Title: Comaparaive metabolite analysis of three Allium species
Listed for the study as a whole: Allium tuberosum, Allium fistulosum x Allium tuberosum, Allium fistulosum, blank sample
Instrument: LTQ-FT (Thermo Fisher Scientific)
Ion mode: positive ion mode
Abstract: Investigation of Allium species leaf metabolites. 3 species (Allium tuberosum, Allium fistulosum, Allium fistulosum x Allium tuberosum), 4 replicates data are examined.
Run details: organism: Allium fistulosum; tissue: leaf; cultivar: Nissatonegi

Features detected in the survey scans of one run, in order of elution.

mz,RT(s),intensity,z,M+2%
142.098,1163,5.6e4,-,-
380.094,1163,2.3e4,-,-
380.023,1164,1.1e4,-,-
366.212,1166,3.5e4,-,-
142.097,1168,5.4e4,-,-
540.612,1168,3.3e4,-,-
1120.726,1169,1.4e4,-,-
628.194,1171,3.0e4,-,-
541.281,1171,1.3e4,-,-
374.144,1173,5.8e4,-,-
528.150,1173,2.7e4,-,-
818.412,1174,1.3e4,-,-
610.261,1174,1.1e4,-,-
266.232,1176,4.5e4,-,-
236.164,1176,1.5e4,-,-
262.090,1178,7.1e4,-,-
606.160,1178,5.4e4,-,-
487.126,1178,3.9e4,-,-
249.206,1178,3.2e4,-,-
376.030,1178,1.7e4,-,-
224.186,1180,2.0e4,-,-
610.294,1182,2.7e4,-,-
556.172,1184,1.4e4,-,-
766.288,1185,8.1e4,-,-
380.077,1185,3.7e4,-,-
224.012,1186,8.0e4,-,-
599.054,1186,5.9e4,-,-
678.092,1186,4.8e4,-,-
380.106,1186,2.7e4,-,-
333.103,1186,1.5e4,-,-
376.032,1186,1.5e4,-,-
676.071,1186,1.4e4,-,-
480.019,1188,3.7e4,-,-
813.101,1188,3.4e4,-,-
812.418,1188,2.1e4,-,-
476.065,1190,5.3e4,-,-
142.097,1191,6.6e4,-,-
1137.292,1192,4.0e4,-,-
412.120,1192,3.0e4,-,-
380.023,1192,1.2e4,-,-
990.247,1194,7.2e4,1,-
711.085,1194,7.2e4,-,-
223.533,1194,1.5e4,-,-
353.557,1195,6.5e4,-,-
374.070,1195,6.0e4,-,-
612.174,1195,4.6e4,-,-
830.120,1195,4.5e4,-,-
224.012,1197,8.1e4,-,-
302.020,1197,2.7e4,-,-
676.109,1197,1.9e4,-,-
810.433,1199,3.4e4,-,-
224.012,1200,6.4e4,-,-
294.264,1200,1.9e4,-,-
274.007,1200,1.7e4,-,-
786.280,1204,7.7e4,-,-
1457.057,1204,5.0e4,-,-
266.232,1204,4.9e4,-,-
236.184,1204,3.6e4,-,-
1223.371,1204,2.0e4,-,-
382.029,1204,1.9e4,-,-
432.020,1204,1.6e4,-,-
306.999,1205,6.4e4,-,-
1456.657,1205,5.3e4,-,-
1456.858,1205,4.9e4,-,-
1457.258,1205,4.2e4,-,-
616.241,1205,2.5e4,-,-
1223.034,1205,2.1e4,-,-
609.289,1207,6.0e4,-,-
1456.457,1207,3.7e4,1,-
949.223,1207,2.7e4,-,-
1223.202,1207,2.7e4,-,-
1456.797,1207,1.5e4,-,-
476.064,1210,6.1e4,-,-
224.012,1212,8.3e4,-,-
241.074,1214,3.0e4,-,-
224.012,1216,7.8e4,-,-
142.097,1216,5.5e4,-,-
837.152,1216,3.0e4,-,-
800.259,1216,2.7e4,-,-
818.411,1216,1.7e4,-,-
208.082,1216,1.6e4,-,-
815.223,1217,6.4e4,-,-
591.170,1217,6.1e4,-,-
394.362,1217,1.2e4,-,-
470.114,1217,1.2e4,-,-
656.217,1219,6.0e4,-,-
1137.290,1219,4.7e4,-,-
562.117,1219,2.8e4,-,-
566.244,1219,2.3e4,-,-
282.101,1219,1.2e4,-,-
476.065,1221,4.9e4,-,-
470.357,1221,1.5e4,-,-
538.147,1223,1.2e4,-,-
236.184,1224,3.4e4,-,-
381.035,1226,2.7e4,-,-
198.185,1226,2.1e4,-,-
302.020,1228,3.1e4,-,-
693.110,1230,1.8e4,-,-
224.012,1232,8.6e4,-,-
810.432,1232,3.0e4,-,-
